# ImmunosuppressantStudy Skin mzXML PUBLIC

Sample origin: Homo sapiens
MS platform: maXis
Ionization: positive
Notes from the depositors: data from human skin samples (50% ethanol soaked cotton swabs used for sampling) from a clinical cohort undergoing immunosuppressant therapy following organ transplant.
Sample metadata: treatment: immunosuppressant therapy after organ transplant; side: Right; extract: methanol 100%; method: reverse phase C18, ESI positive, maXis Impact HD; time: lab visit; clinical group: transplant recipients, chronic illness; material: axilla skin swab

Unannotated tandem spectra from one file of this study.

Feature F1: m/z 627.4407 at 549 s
80.9435   330,
108.9473   330,
117.0906   431,
147.9961   321,
175.1328   999,
201.1206   339,
255.1607   394,
269.2590   302,
311.1842   367,
317.8747   614,
322.7132   348,
368.9573   440,
388.2330   394,
409.2589   339,
428.2814   330,
429.2769   412,
431.2846   302,
487.3244   403,
488.3400   330,
503.3197   486,
505.3390   440,
506.3346   385,
583.3996   321,
625.3723   376

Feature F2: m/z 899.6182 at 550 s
87.0444   730,
133.0854   139,
147.1156   109,
167.1123   109,
175.1363   165,
177.1118   112,
200.1180   174,
203.1271   627,
225.0417   127,
227.2004   151,
251.1316   118,
255.2297   999,
256.2370   204,
261.1679   322,
269.2474   222,
283.2624   449,
291.2087   177,
319.2138   118,
333.1966   115,
417.2485   201,
451.2905   109,
631.4183   136,
645.4787   115,
707.4523   157,
896.3285   142,
897.6741   296,
897.8324   127,
899.6182   168

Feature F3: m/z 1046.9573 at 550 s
89.0582   447,
115.0754   405,
119.0523   708,
133.0850   789,
145.0670   242,
147.0471   664,
159.1016   356,
163.0774   510,
165.0771   165,
167.0551   163,
177.1114   412,
189.0951   375,
191.0714   203,
207.1039   631,
225.0397   233,
233.1205   298,
239.0949   347,
251.1308   324,
255.2311   815,
256.2354   165,
257.2401   200,
283.2624   999,
284.2677   366,
300.0642   165,
301.0592   161,
311.2924   354,
1044.9520   242,
1046.9622   245

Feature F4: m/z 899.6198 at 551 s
87.0431   999,
117.0902   159,
119.0519   156,
145.0886   162,
157.1207   196,
175.1357   218,
189.0957   193,
200.1209   258,
203.1286   417,
227.2001   168,
229.1438   199,
233.1779   261,
255.2306   650,
256.2383   212,
261.1692   233,
283.2632   990,
284.2688   274,
297.2833   149,
319.2176   162,
341.1892   215,
399.2274   152,
475.2886   187,
631.4099   156,
670.3225   165,
895.3775   168,
897.6366   180,
897.6843   233,
899.6159   233

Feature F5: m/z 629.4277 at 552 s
95.0709   124,
108.0409   131,
175.1117   124,
211.0428   131,
233.0769   259,
233.1733   143,
295.8955   173,
314.2008   120,
321.3302   124,
371.2382   199,
380.2075   131,
409.7753   124,
411.3527   128,
429.2803   342,
447.2888   289,
467.8110   131,
498.2519   124,
514.3514   128,
525.3528   177,
525.8459   177,
597.5099   139,
626.5071   135,
629.4302   999

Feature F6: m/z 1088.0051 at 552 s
89.0594   702,
115.0748   276,
119.0516   452,
133.0846   999,
134.0901   142,
143.0889   187,
145.0677   299,
147.0475   424,
149.0409   177,
159.1012   252,
163.0785   715,
165.0608   142,
177.1121   478,
189.0937   297,
191.0755   198,
207.1049   889,
208.1059   192,
225.0477   187,
233.1200   237,
239.0940   306,
251.1310   553,
252.1360   168,
255.2311   301,
283.2646   855,
284.2627   151,
299.0637   202,
355.0676   239,
1086.0642   146

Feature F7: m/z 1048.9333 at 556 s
89.0610   186,
119.0530   232,
133.0858   277,
144.0752   78,
147.0474   142,
163.0803   157,
167.0556   78,
177.1116   165,
189.0916   161,
207.1050   308,
208.1057   99,
227.0405   76,
239.0947   116,
251.1317   130,
255.2332   143,
281.2471   87,
283.2637   269,
284.2652   80,
299.0652   71,
357.0616   81,
383.1871   73,
1045.9696   77,
1046.4530   121,
1046.5577   116,
1046.9703   114,
1047.0597   98,
1047.4303   671,
1048.9341   999

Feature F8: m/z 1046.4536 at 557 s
89.0589   253,
115.0739   179,
117.0921   169,
119.0522   599,
133.0851   999,
147.0467   751,
149.0458   116,
159.1009   215,
163.0781   537,
167.0567   244,
177.1122   289,
189.0941   190,
191.0728   127,
207.1049   647,
209.1034   160,
221.1357   116,
231.1414   130,
233.1225   138,
239.0954   230,
251.1319   370,
255.2303   444,
283.2625   722,
284.2666   152,
299.0614   144,
311.2950   117,
355.0683   121,
359.0276   121,
1046.4528   211

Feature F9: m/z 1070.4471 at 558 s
87.0406   69,
89.0592   251,
119.0523   221,
133.0858   257,
134.0873   58,
145.0685   75,
147.0474   205,
163.0782   258,
164.0793   85,
165.0577   97,
167.0566   101,
177.1149   116,
189.0919   129,
191.0739   67,
207.1049   249,
225.0415   67,
239.0922   128,
251.1292   110,
255.2295   84,
283.2635   180,
284.2657   94,
299.0609   106,
429.0935   75,
1067.4700   90,
1067.9598   92,
1068.4628   99,
1068.5616   96,
1070.4453   999

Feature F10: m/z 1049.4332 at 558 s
89.0598   216,
119.0522   348,
133.0844   469,
145.0668   179,
147.0473   348,
159.1004   161,
163.0791   237,
164.0810   153,
167.0555   167,
177.1121   224,
178.1188   145,
189.0939   222,
191.0751   132,
207.1028   383,
208.1058   157,
233.1199   202,
239.0934   132,
251.1324   135,
252.1409   147,
255.2338   304,
283.2636   487,
284.2631   171,
359.0298   128,
1046.4481   249,
1046.5558   153,
1046.9662   184,
1047.4327   763,
1049.4338   999

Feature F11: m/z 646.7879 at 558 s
101.0975   470,
104.0035   573,
115.0762   558,
117.0911   999,
157.1182   470,
175.1347   676,
175.1591   470,
186.1240   470,
213.0901   500,
233.1746   940,
255.1570   470,
260.9649   543,
263.9589   764,
265.1411   485,
271.1422   529,
371.2348   735,
389.2549   500,
409.2756   514,
429.2784   676,
447.2919   705,
458.8009   735,
505.3450   588,
506.3569   485,
545.3740   588,
545.8656   470,
621.4177   691

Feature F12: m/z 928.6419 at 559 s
69.0213   191,
87.0434   999,
115.0735   187,
117.0890   328,
133.0846   511,
147.0480   269,
175.1383   203,
177.1149   207,
189.0946   394,
203.1265   726,
233.1702   230,
239.1593   191,
258.1576   265,
261.1705   343,
267.2303   203,
269.2481   878,
283.2643   312,
291.2167   207,
297.2744   500,
417.2482   226,
475.2986   191,
765.4876   285,
823.5343   242,
881.5635   254,
926.1517   281,
926.6479   242,
926.9635   246,
928.6384   382

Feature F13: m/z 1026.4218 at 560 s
89.0583   108,
115.0730   80,
119.0512   155,
120.0549   81,
133.0637   80,
133.0858   233,
145.0667   129,
147.0474   248,
159.0982   82,
163.0794   125,
177.1094   117,
188.1068   81,
189.0955   115,
207.1049   329,
208.1060   82,
221.1397   129,
231.1414   74,
239.0938   102,
251.1310   117,
255.2334   231,
256.2350   95,
283.2628   645,
284.2675   154,
311.2935   147,
339.1850   93,
355.0616   92,
1024.5479   178,
1026.4214   999

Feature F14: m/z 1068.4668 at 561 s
89.0582   179,
115.0753   136,
119.0518   577,
133.0856   999,
145.0692   274,
147.0465   295,
159.1005   322,
163.0782   485,
165.0546   218,
167.0560   158,
177.1120   324,
178.1169   140,
189.0957   367,
190.0965   163,
195.0488   161,
207.1041   981,
221.1391   145,
225.0417   181,
233.1197   301,
239.0940   166,
251.1305   338,
255.2315   500,
277.1441   143,
283.2629   908,
284.2657   204,
307.2582   147,
471.2478   134,
1068.4685   370

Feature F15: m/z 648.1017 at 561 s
115.0757   204,
117.0940   199,
175.1346   103,
176.1355   101,
183.0634   98,
189.0966   95,
190.0343   103,
195.9621   106,
254.0431   93,
313.2141   111,
317.8772   109,
329.1879   90,
331.2065   95,
371.2359   95,
380.2459   127,
389.2484   119,
429.2897   148,
437.2957   98,
445.2816   95,
447.2909   106,
495.8183   95,
525.3066   119,
621.4178   93,
633.4575   98,
648.1049   999

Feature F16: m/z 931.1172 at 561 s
87.0428   242,
119.0514   234,
133.0854   135,
145.0671   127,
147.0446   200,
148.0469   125,
149.0468   169,
163.0810   122,
177.1140   185,
203.1263   263,
207.1057   146,
233.1206   143,
269.2462   359,
281.2491   411,
283.2594   151,
287.1802   112,
297.2743   164,
309.2783   364,
311.2881   242,
319.2153   122,
341.1985   138,
515.3123   174,
591.3257   125,
649.4223   159,
854.2470   164,
927.9736   127,
929.5051   127,
931.1208   999

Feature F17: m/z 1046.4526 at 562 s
89.0600   375,
115.0754   207,
119.0521   710,
120.0550   178,
133.0860   847,
134.0886   141,
145.0673   244,
147.0464   539,
159.1017   182,
163.0782   522,
164.0799   159,
167.0550   171,
177.1120   273,
189.0967   302,
207.1046   729,
208.1067   141,
225.0437   207,
233.1196   133,
239.0955   232,
251.1309   370,
252.1336   145,
255.2306   314,
283.2629   999,
284.2691   204,
299.0602   166,
311.2927   206,
355.0697   135,
1046.4578   188

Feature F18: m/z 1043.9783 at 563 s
89.0586   593,
119.0507   604,
131.0685   210,
133.0857   861,
145.0666   206,
147.0473   743,
159.1027   150,
163.0788   658,
164.0816   144,
167.0544   150,
177.1115   382,
189.0949   410,
203.1269   129,
207.1049   843,
225.0412   272,
233.1191   240,
239.0966   226,
251.1319   676,
252.1321   161,
255.2333   231,
283.2630   999,
284.2668   305,
295.1577   217,
299.0617   154,
311.2934   198,
355.0667   260,
383.2104   148,
425.2549   145

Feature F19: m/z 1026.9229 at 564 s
89.0589   146,
119.0509   197,
133.0857   459,
147.0462   297,
148.0429   84,
159.1045   142,
163.0794   98,
177.1149   131,
189.0939   95,
207.1036   284,
219.2091   97,
221.1395   83,
239.0938   92,
251.1335   154,
255.2330   162,
281.2449   95,
283.2635   545,
284.2638   125,
295.2651   95,
299.0621   95,
387.2553   79,
1023.4442   93,
1023.9141   112,
1024.0499   105,
1024.4313   100,
1024.5431   121,
1025.4160   591,
1026.9224   999

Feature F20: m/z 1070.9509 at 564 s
89.0602   136,
115.0767   178,
119.0515   171,
133.0852   394,
145.0695   133,
147.0478   249,
149.0421   131,
159.1004   208,
163.0782   244,
177.1093   158,
189.0942   118,
207.1015   321,
225.0416   118,
227.1997   136,
239.0970   371,
251.1325   188,
255.2300   366,
256.2321   128,
283.2640   605,
284.2677   151,
297.2778   188,
299.0665   178,
325.3029   133,
355.0667   115,
603.3377   118,
1068.9647   188,
1069.4393   808,
1070.9475   999

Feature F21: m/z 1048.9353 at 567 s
89.0584   242,
119.0524   217,
133.0859   324,
134.0887   86,
145.0686   84,
147.0473   241,
159.1025   74,
163.0783   166,
164.0774   71,
177.1116   207,
189.0944   78,
207.1043   273,
233.1241   73,
239.0941   148,
240.0998   75,
251.1314   127,
252.1359   96,
255.2338   169,
283.2614   361,
284.2673   81,
299.0646   94,
1045.4550   91,
1045.9575   100,
1046.5618   71,
1046.9573   75,
1047.0482   74,
1047.4319   522,
1048.9324   999

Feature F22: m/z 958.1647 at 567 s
87.0434   400,
88.0465   176,
95.0846   190,
107.0847   137,
115.0730   148,
117.0897   294,
119.0490   176,
145.0851   165,
147.0477   151,
175.1332   204,
189.0946   187,
200.1213   204,
203.1266   313,
204.1312   171,
233.1146   137,
258.1652   174,
281.2475   462,
283.2623   999,
284.2668   327,
309.2817   230,
311.2968   420,
312.2934   143,
319.2099   185,
323.3075   151,
953.9769   193,
954.4661   143,
955.6832   140,
958.1638   151

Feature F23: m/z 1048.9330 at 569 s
89.0586   177,
113.0619   102,
115.0767   92,
119.0525   181,
133.0853   423,
147.0474   341,
148.0501   93,
159.1019   178,
163.0773   147,
167.0540   170,
177.1140   205,
189.0941   154,
207.1037   332,
208.1038   99,
239.0940   127,
240.0943   103,
251.1283   191,
255.2341   195,
256.2361   139,
283.2632   303,
284.2658   211,
295.2646   153,
1045.0712   105,
1045.9559   170,
1046.0518   120,
1046.4546   170,
1047.0798   113,
1048.9364   999

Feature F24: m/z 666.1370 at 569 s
70.9121   394,
117.0920   666,
157.1172   444,
175.1327   565,
187.1498   394,
209.1266   394,
215.1379   474,
233.1760   545,
267.1202   464,
271.1582   474,
287.0866   394,
291.2188   444,
302.7034   414,
311.2165   373,
331.2119   464,
332.2112   394,
371.2492   424,
386.9557   444,
387.2323   404,
437.2930   535,
447.2717   383,
496.8448   424,
501.3159   363,
506.3402   545,
533.3262   424,
545.3558   474,
663.5414   525,
664.5576   999

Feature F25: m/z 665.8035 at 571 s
117.0920   999,
186.1199   271,
195.9747   387,
203.1142   287,
233.1765   542,
263.9644   302,
283.2649   558,
291.2146   302,
311.2932   465,
313.2027   418,
317.8684   318,
331.2106   387,
342.2181   294,
351.2150   287,
371.2390   325,
380.2553   310,
399.7602   341,
429.2744   318,
448.3000   325,
467.3150   480,
495.2567   310,
505.3334   488,
567.8542   294,
603.3975   302,
612.9386   279,
619.2706   318,
662.4588   279,
663.5479   666

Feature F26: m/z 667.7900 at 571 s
87.0436   176,
115.0740   165,
117.0897   108,
175.1291   189,
221.1495   87,
233.1721   123,
255.1576   93,
271.0960   121,
311.2978   106,
313.2029   126,
389.2503   150,
429.2849   147,
447.2876   108,
447.4964   89,
448.3056   87,
487.3142   108,
545.3627   82,
621.4195   80,
647.4227   98,
665.4952   91,
665.5568   78,
667.7890   999

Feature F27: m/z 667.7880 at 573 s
117.0910   82,
175.1298   112,
232.9393   85,
233.1747   127,
255.1640   184,
283.2644   93,
311.2925   137,
312.2874   127,
313.1943   122,
317.8734   91,
371.2505   93,
390.2498   129,
445.2869   95,
447.3014   91,
496.3263   82,
497.0124   85,
505.3301   89,
563.3734   89,
613.0602   87,
639.7136   80,
664.5193   82,
667.7900   999

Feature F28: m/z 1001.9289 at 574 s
89.0583   260,
115.0749   224,
119.0517   337,
131.0694   111,
133.0855   531,
145.0665   140,
147.0469   429,
148.0477   115,
149.0448   121,
159.1008   107,
163.0778   489,
167.0536   218,
177.1116   267,
189.0945   148,
207.1056   500,
208.1051   117,
225.0392   111,
233.1203   128,
239.0964   155,
251.1299   365,
252.1333   118,
255.2321   347,
283.2623   999,
284.2679   112,
299.0631   112,
300.0580   120,
311.2932   146,
355.0658   145

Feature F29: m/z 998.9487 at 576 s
89.0582   154,
115.0760   134,
119.0526   283,
133.0860   641,
145.0680   122,
147.0466   375,
159.1011   125,
163.0782   438,
165.0586   83,
167.0570   128,
177.1123   233,
189.0941   112,
191.0740   80,
203.1247   80,
207.1043   458,
233.1231   134,
239.0956   124,
251.1326   343,
253.2138   80,
255.2304   112,
281.2475   107,
283.2626   999,
284.2684   154,
299.0625   169,
311.2947   140,
312.2995   80,
339.1801   105,
355.0709   86

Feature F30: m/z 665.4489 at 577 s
87.0457   292,
159.9692   165,
170.0002   174,
197.1173   170,
200.1220   203,
233.1734   226,
283.2623   288,
365.1877   165,
399.2253   245,
409.7712   245,
417.2473   259,
435.1915   170,
443.2757   221,
505.3326   221,
511.3478   207,
563.3682   179,
603.4069   179,
663.5534   999
